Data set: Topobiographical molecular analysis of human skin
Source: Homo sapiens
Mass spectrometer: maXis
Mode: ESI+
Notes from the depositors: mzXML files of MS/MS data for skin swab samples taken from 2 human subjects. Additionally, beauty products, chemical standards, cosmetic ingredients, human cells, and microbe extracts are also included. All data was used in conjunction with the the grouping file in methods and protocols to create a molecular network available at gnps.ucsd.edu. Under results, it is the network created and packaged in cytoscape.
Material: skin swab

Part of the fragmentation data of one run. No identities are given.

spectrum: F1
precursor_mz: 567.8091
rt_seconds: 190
x: [133.0853, 261.1345, 349.1812, 542.2786, 556.3107, 556.8082, 557.3092, 564.8190, 565.3228, 567.8021]
rel_int: [137, 120, 135, 125, 312, 380, 137, 368, 432, 999]

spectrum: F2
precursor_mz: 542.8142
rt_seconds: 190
x: [133.0852, 523.3032, 531.8182, 532.3184, 534.2969, 534.7966, 535.2973, 540.3292, 540.8337, 542.8076]
rel_int: [135, 216, 426, 231, 859, 518, 225, 331, 190, 999]

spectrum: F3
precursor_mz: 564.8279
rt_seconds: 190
x: [133.0871, 553.8286, 554.3304, 554.8405, 556.3052, 556.8035, 557.3155, 562.3429, 562.8458, 564.8197]
rel_int: [222, 285, 215, 137, 461, 137, 161, 513, 254, 999]

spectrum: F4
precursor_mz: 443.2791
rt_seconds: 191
x: [133.0850, 349.1814, 426.2454, 426.7469, 434.7592, 435.2584, 437.2384, 437.7390, 438.2504, 443.2726]
rel_int: [121, 129, 393, 187, 768, 289, 999, 385, 100, 325]

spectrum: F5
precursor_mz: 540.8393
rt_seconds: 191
x: [133.0853, 393.2099, 523.3069, 531.8173, 532.3172, 532.8198, 534.2958, 534.7963, 535.2950, 540.8341]
rel_int: [183, 167, 229, 738, 481, 139, 999, 312, 117, 410]

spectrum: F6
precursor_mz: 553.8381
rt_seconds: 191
x: [133.0864, 523.3049, 542.2853, 543.2923, 545.3146, 545.8242, 550.2670, 551.2983, 552.2849, 553.8314]
rel_int: [583, 230, 201, 279, 999, 250, 279, 284, 264, 730]

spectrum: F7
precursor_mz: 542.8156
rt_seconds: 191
x: [133.0855, 305.1571, 523.8085, 531.8189, 532.3192, 534.2955, 534.7981, 540.3312, 540.8301, 542.8076]
rel_int: [395, 221, 316, 597, 367, 821, 676, 331, 279, 999]

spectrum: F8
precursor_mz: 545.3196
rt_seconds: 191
x: [133.0869, 195.1214, 492.2782, 534.2964, 534.7963, 542.2773, 542.8081, 543.3103, 543.8133, 545.3120]
rel_int: [67, 67, 58, 359, 128, 153, 311, 178, 87, 999]

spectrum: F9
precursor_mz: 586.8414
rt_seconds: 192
x: [133.0856, 217.1035, 305.1576, 575.8456, 576.3444, 578.3214, 578.8231, 579.3262, 584.3574, 584.8586]
rel_int: [404, 282, 285, 513, 336, 999, 897, 239, 915, 933]

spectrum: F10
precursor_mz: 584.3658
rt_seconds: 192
x: [393.2057, 437.2382, 567.3243, 575.8423, 576.3479, 576.8467, 578.3209, 578.8203, 579.3243, 584.3572]
rel_int: [191, 173, 143, 721, 367, 185, 525, 236, 171, 999]

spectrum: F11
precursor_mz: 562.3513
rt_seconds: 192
x: [133.0854, 393.2113, 545.3160, 545.8165, 553.8297, 554.3307, 556.3086, 556.8112, 557.3092, 562.3429]
rel_int: [155, 137, 183, 137, 819, 406, 999, 652, 170, 928]

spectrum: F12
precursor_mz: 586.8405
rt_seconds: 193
x: [133.0842, 437.2400, 575.8425, 576.3473, 576.8417, 578.3219, 578.8242, 584.3595, 584.8576, 586.8339]
rel_int: [142, 112, 160, 157, 127, 417, 272, 188, 159, 999]

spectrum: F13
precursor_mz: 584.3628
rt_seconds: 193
x: [133.0865, 261.1317, 287.1457, 437.2385, 575.8416, 576.3462, 578.3248, 578.8212, 579.3171, 584.3575]
rel_int: [215, 248, 221, 396, 848, 402, 841, 369, 355, 999]

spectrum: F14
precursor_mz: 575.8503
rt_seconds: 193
x: [261.1298, 337.1016, 481.2519, 564.7968, 567.3318, 567.8328, 572.2731, 572.7901, 573.2910, 575.8438]
rel_int: [115, 106, 110, 101, 259, 133, 144, 99, 140, 999]

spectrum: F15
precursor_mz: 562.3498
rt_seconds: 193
x: [133.0861, 437.2329, 545.3143, 553.8298, 554.3328, 554.8326, 556.3069, 556.8091, 557.3115, 562.3443]
rel_int: [118, 148, 182, 732, 477, 122, 999, 695, 168, 720]

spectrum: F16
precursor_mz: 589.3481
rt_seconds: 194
x: [133.0851, 283.1730, 578.3184, 578.8232, 579.3249, 579.8262, 586.3010, 586.8309, 587.3354, 587.8338]
rel_int: [256, 220, 642, 493, 220, 150, 338, 740, 999, 231]

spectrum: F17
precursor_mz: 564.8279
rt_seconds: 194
x: [133.0868, 437.2368, 553.8329, 554.3326, 556.3087, 556.8107, 557.3124, 562.3421, 562.8422, 564.8222]
rel_int: [184, 179, 352, 275, 740, 380, 147, 349, 274, 999]

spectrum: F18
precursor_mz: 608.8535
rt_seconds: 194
x: [305.1583, 349.1836, 437.2344, 597.8616, 598.3590, 600.3344, 600.8312, 601.3329, 606.3715, 606.8678]
rel_int: [291, 331, 280, 431, 444, 673, 592, 433, 999, 633]

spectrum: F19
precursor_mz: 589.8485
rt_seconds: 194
x: [133.0869, 195.1218, 327.2000, 578.3193, 578.8223, 579.3238, 586.3005, 586.8278, 587.3340, 587.8341]
rel_int: [282, 143, 139, 624, 707, 317, 226, 750, 999, 607]

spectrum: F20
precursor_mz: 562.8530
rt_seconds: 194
x: [133.0858, 437.2384, 542.7942, 545.3198, 553.8307, 554.3306, 556.3064, 556.8129, 557.3148, 562.8463]
rel_int: [276, 396, 226, 238, 932, 516, 999, 526, 245, 485]

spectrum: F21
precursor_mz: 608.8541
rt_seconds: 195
x: [133.0871, 437.2378, 597.8559, 598.3605, 600.3329, 600.8337, 601.3361, 606.3716, 606.8723, 608.8470]
rel_int: [132, 140, 333, 266, 636, 269, 121, 499, 448, 999]

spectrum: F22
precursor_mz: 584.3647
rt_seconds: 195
x: [133.0851, 393.2090, 567.3294, 575.8403, 576.3474, 576.8480, 578.3219, 578.8221, 579.3221, 584.3563]
rel_int: [271, 164, 230, 873, 414, 215, 999, 416, 199, 925]

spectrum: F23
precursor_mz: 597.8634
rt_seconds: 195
x: [177.1127, 393.2087, 575.2833, 586.3119, 589.3434, 589.8552, 590.8443, 594.8112, 595.3231, 595.8256]
rel_int: [451, 343, 427, 481, 999, 451, 355, 668, 650, 481]

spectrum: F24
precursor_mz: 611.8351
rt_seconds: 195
x: [133.0857, 283.1731, 525.2812, 600.3353, 600.8344, 608.3187, 608.8409, 609.3470, 609.8481, 611.8280]
rel_int: [175, 106, 90, 236, 256, 102, 483, 433, 266, 999]

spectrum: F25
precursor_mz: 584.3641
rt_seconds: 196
x: [133.0852, 437.2364, 567.3304, 575.8437, 576.3465, 576.8409, 578.3207, 578.8220, 579.3246, 584.3579]
rel_int: [109, 113, 137, 684, 471, 137, 747, 328, 141, 999]

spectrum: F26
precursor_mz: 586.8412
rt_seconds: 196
x: [133.0855, 437.2339, 567.3293, 575.8425, 576.3455, 578.3202, 578.8213, 579.3206, 584.3574, 584.8551]
rel_int: [261, 239, 226, 747, 493, 999, 635, 237, 784, 462]

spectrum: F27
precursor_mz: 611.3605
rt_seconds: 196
x: [133.0862, 177.1115, 239.1483, 600.3309, 600.8346, 601.3361, 608.3183, 608.8430, 609.3491, 609.8484]
rel_int: [233, 109, 138, 295, 195, 131, 307, 999, 535, 214]

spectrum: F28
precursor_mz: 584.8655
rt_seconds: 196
x: [133.0852, 393.2118, 437.2361, 567.3286, 575.8441, 576.3427, 576.8471, 578.3213, 578.8206, 579.3199]
rel_int: [296, 201, 174, 185, 616, 412, 234, 999, 454, 161]

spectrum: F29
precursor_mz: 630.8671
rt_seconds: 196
x: [305.1560, 437.2362, 481.2625, 619.8707, 620.3664, 622.3447, 622.8488, 628.3792, 628.8824, 630.8577]
rel_int: [110, 115, 113, 166, 146, 196, 139, 332, 305, 999]

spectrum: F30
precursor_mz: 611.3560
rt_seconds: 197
x: [133.0854, 437.2365, 481.2600, 600.3336, 600.8356, 601.3420, 608.3186, 608.8453, 609.3485, 609.8491]
rel_int: [124, 93, 82, 481, 419, 141, 289, 999, 814, 275]

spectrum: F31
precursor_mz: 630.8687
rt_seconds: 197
x: [133.0856, 305.1565, 349.1815, 393.2099, 619.8712, 620.3661, 622.3456, 622.8526, 628.3804, 628.8846]
rel_int: [352, 219, 237, 358, 409, 306, 582, 373, 999, 678]

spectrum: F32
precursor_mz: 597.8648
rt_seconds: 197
x: [111.0432, 133.0850, 217.1031, 331.1707, 349.1802, 437.2294, 545.3209, 589.3423, 589.8453, 590.3466]
rel_int: [122, 364, 134, 149, 204, 160, 109, 999, 642, 284]

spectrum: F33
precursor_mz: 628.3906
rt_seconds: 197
x: [133.0849, 305.1570, 349.1814, 437.2348, 481.2605, 619.8721, 620.3700, 622.3477, 622.8476, 628.3841]
rel_int: [154, 114, 179, 159, 173, 628, 152, 242, 173, 999]

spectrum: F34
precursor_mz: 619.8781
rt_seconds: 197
x: [133.0868, 283.1765, 437.2336, 525.2892, 609.3098, 611.3522, 611.8588, 616.3000, 616.8188, 617.3331]
rel_int: [710, 402, 559, 446, 572, 980, 402, 999, 622, 578]

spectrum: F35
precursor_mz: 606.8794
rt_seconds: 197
x: [133.0856, 393.2084, 437.2340, 481.2614, 597.8577, 598.3570, 600.3342, 600.8353, 601.3378, 606.8710]
rel_int: [236, 259, 172, 198, 709, 665, 999, 536, 224, 990]

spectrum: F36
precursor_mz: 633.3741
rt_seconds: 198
x: [133.0867, 177.1115, 283.1726, 305.1536, 622.3482, 622.8463, 630.3331, 630.8583, 631.3604, 631.8631]
rel_int: [347, 182, 184, 184, 368, 240, 304, 999, 667, 464]

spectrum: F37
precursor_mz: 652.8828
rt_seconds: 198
x: [133.0878, 393.2095, 437.2353, 481.2601, 641.8807, 642.3892, 644.3630, 644.8577, 650.3949, 650.8976]
rel_int: [921, 416, 398, 386, 685, 407, 573, 567, 921, 999]

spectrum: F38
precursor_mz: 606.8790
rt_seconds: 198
x: [133.0858, 349.1827, 393.2086, 437.2346, 597.8570, 598.3571, 598.8621, 600.3363, 600.8382, 606.8721]
rel_int: [300, 211, 286, 206, 828, 558, 244, 915, 532, 999]

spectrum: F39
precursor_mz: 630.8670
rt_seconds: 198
x: [133.0864, 177.1129, 195.1244, 221.1387, 619.8719, 622.3485, 622.8499, 628.3845, 628.8845, 630.8579]
rel_int: [294, 130, 132, 115, 267, 309, 180, 496, 349, 999]

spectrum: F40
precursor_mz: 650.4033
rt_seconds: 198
x: [133.0865, 305.1590, 437.2339, 481.2611, 641.8854, 642.3829, 642.8801, 644.3590, 644.8596, 650.3962]
rel_int: [238, 137, 98, 135, 345, 172, 90, 196, 135, 999]

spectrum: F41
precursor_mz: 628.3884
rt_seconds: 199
x: [133.0846, 305.1580, 393.2090, 437.2352, 619.8711, 620.3698, 622.3494, 622.8505, 623.3535, 628.3853]
rel_int: [228, 111, 102, 109, 364, 197, 547, 450, 112, 999]

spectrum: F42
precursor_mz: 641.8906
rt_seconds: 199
x: [133.0856, 305.1560, 619.3037, 630.3381, 630.8403, 633.3679, 633.8727, 638.8412, 640.3207, 641.8812]
rel_int: [162, 100, 123, 92, 133, 87, 108, 190, 144, 999]

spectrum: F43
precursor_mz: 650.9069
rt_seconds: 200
x: [133.0865, 349.1817, 437.2352, 481.2621, 525.2908, 641.8841, 642.3812, 642.8895, 644.3565, 644.8635]
rel_int: [731, 749, 696, 577, 458, 975, 957, 511, 999, 832]

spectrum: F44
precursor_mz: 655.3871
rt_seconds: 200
x: [133.0851, 177.1114, 217.1066, 283.1744, 327.2029, 644.3610, 652.3473, 652.8694, 653.3747, 653.8738]
rel_int: [464, 157, 138, 153, 178, 237, 379, 999, 909, 321]

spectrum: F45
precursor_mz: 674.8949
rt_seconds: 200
x: [133.0853, 305.1565, 393.2055, 663.8953, 664.4013, 666.3731, 666.8784, 672.4075, 672.9097, 674.8873]
rel_int: [150, 70, 103, 90, 79, 90, 66, 306, 221, 999]

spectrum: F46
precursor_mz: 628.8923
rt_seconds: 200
x: [133.0862, 305.1568, 393.2108, 437.2345, 481.2632, 619.8704, 620.3705, 622.3480, 622.8490, 628.8831]
rel_int: [231, 153, 243, 258, 178, 593, 351, 463, 303, 999]

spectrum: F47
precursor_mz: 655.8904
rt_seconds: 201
x: [133.0868, 177.1125, 239.1486, 393.2107, 644.3581, 644.8622, 652.3409, 652.8723, 653.3729, 653.8757]
rel_int: [238, 223, 184, 180, 407, 333, 451, 999, 892, 536]

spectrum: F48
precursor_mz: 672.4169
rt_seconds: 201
x: [133.0863, 305.1575, 393.2104, 437.2333, 663.8953, 664.3980, 664.9036, 666.3716, 666.8730, 672.4111]
rel_int: [215, 156, 186, 215, 236, 199, 147, 198, 138, 999]

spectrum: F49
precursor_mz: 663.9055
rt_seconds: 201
x: [133.0863, 177.1093, 349.1817, 630.3397, 633.3359, 641.3215, 655.3793, 655.8837, 656.3925, 663.8981]
rel_int: [121, 93, 86, 88, 249, 136, 100, 85, 89, 999]

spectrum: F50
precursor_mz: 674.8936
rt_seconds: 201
x: [133.0845, 305.1565, 349.1823, 393.2084, 663.8969, 664.3957, 666.3745, 672.4090, 672.9104, 674.8850]
rel_int: [88, 93, 98, 101, 222, 116, 199, 689, 359, 999]

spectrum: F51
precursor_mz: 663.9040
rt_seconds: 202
x: [133.0878, 221.1373, 437.2328, 481.2567, 633.3406, 641.3154, 655.3810, 655.8760, 660.8527, 661.3489]
rel_int: [999, 607, 607, 751, 751, 688, 560, 647, 815, 688]

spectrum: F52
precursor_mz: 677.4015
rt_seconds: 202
x: [133.0863, 177.1113, 239.1471, 327.2030, 666.3746, 666.8718, 674.3566, 674.8850, 675.3852, 675.8868]
rel_int: [290, 144, 132, 174, 273, 153, 347, 999, 901, 495]

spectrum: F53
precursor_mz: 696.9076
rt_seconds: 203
x: [133.0857, 349.1820, 393.2105, 437.2398, 685.9075, 688.3848, 688.8889, 694.4226, 694.9274, 696.8978]
rel_int: [111, 143, 88, 145, 103, 122, 104, 614, 376, 999]

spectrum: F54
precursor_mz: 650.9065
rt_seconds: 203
x: [133.0856, 261.1324, 305.1584, 437.2369, 481.2625, 641.8820, 642.3855, 642.8878, 644.3617, 644.8600]
rel_int: [748, 321, 326, 425, 451, 854, 999, 300, 947, 598]

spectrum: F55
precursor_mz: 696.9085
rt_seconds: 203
x: [133.0851, 177.1114, 437.2357, 481.2620, 525.2903, 685.9022, 688.3869, 688.8920, 694.4221, 694.9205]
rel_int: [343, 203, 220, 259, 222, 213, 206, 210, 999, 889]

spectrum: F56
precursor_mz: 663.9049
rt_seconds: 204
x: [111.0448, 133.0864, 177.1115, 261.1332, 305.1537, 393.2078, 481.2580, 655.3846, 655.8864, 663.8983]
rel_int: [51, 252, 53, 48, 48, 60, 55, 180, 131, 999]

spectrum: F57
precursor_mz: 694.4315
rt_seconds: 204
x: [133.0861, 177.1112, 349.1833, 438.2390, 481.2656, 525.2872, 569.3179, 685.9078, 688.3898, 694.4236]
rel_int: [332, 138, 153, 95, 96, 124, 118, 197, 106, 999]

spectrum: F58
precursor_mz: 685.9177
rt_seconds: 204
x: [133.0855, 177.1100, 221.1387, 437.2448, 655.8529, 674.3663, 682.3425, 682.8665, 683.3691, 684.3913]
rel_int: [999, 490, 376, 331, 541, 363, 560, 694, 630, 617]

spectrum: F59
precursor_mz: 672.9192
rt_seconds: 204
x: [133.0862, 305.1587, 393.2083, 437.2362, 481.2616, 663.8960, 664.3956, 666.3757, 666.8772, 672.9103]
rel_int: [330, 175, 237, 199, 174, 634, 220, 407, 238, 999]

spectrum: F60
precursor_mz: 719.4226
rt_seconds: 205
x: [133.0848, 305.1572, 393.2073, 707.9174, 708.4194, 710.9031, 716.4326, 716.9379, 717.4394, 719.4129]
rel_int: [151, 89, 100, 124, 79, 100, 471, 612, 251, 999]
